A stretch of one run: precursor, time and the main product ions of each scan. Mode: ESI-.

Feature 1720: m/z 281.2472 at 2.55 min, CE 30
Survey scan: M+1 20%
281.247 100
70.310 1

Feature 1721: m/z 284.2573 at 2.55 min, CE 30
284.257 100
71.062 1
71.067 1

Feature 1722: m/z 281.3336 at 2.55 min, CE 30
70.310 100

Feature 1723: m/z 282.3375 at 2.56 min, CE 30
70.561 100

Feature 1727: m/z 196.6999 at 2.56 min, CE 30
124.560 100
91.166 99
78.313 92
109.446 92

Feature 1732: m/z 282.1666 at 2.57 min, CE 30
282.251 100
282.325 1
282.310 1
282.154 1

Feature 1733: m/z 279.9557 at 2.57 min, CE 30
103.769 100
85.867 97
73.568 72

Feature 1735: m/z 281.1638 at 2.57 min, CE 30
70.310 100

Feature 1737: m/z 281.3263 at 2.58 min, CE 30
70.310 100

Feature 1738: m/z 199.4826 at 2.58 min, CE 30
194.227 100

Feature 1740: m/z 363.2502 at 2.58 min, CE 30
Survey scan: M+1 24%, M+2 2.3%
281.247 100
363.250 17

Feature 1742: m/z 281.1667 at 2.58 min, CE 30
70.310 100

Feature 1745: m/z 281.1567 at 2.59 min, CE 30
281.247 100
281.321 1
281.153 1
281.305 1

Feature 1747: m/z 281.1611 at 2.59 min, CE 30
70.310 100

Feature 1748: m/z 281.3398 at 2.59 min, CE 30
70.310 100

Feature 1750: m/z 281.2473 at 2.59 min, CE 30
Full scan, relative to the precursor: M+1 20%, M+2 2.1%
281.247 100
70.310 1

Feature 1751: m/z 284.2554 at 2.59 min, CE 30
284.256 100
71.062 1

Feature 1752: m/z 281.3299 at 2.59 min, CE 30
281.247 100
281.171 1
281.304 1
281.319 1
281.157 1
281.190 1

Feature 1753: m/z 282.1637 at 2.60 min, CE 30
70.561 100

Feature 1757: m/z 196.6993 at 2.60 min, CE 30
161.378 100
153.591 77
96.140 70

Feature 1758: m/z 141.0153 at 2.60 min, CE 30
114.038 100
115.836 97
108.101 93
128.080 91
84.113 91
102.993 89
80.003 86
117.946 85
89.085 85
79.013 84
109.133 83
82.075 77

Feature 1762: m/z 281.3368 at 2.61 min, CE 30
70.310 100

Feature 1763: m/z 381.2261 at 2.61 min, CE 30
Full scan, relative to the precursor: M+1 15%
281.247 100
98.970 68
283.254 13
282.251 8
78.964 4

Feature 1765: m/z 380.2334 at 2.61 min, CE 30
282.251 100
281.248 35

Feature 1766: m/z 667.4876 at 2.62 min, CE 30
281.247 100
363.250 27
585.484 24

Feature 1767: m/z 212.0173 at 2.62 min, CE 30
148.111 100
146.096 53
141.000 34
92.049 32
136.042 26
156.011 23
134.026 5

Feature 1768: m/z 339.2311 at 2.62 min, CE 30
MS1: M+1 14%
163.111 100
281.248 25

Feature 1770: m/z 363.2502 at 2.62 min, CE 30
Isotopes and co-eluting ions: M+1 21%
281.247 100
363.250 17

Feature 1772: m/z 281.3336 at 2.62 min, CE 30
70.310 100

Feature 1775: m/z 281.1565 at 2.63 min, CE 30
70.310 100

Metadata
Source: Homo sapiens
Acquired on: Thermo Q Exactive Plus Orbitrap
Study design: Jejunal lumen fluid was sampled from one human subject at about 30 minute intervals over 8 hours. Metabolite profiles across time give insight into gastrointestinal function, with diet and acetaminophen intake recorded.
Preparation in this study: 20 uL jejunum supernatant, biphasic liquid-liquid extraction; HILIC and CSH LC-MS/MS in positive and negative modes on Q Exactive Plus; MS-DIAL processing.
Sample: time: time point 12; material: jejunum lumen supernatant; method: CSH, negative mode; factor: Time point 12
Title: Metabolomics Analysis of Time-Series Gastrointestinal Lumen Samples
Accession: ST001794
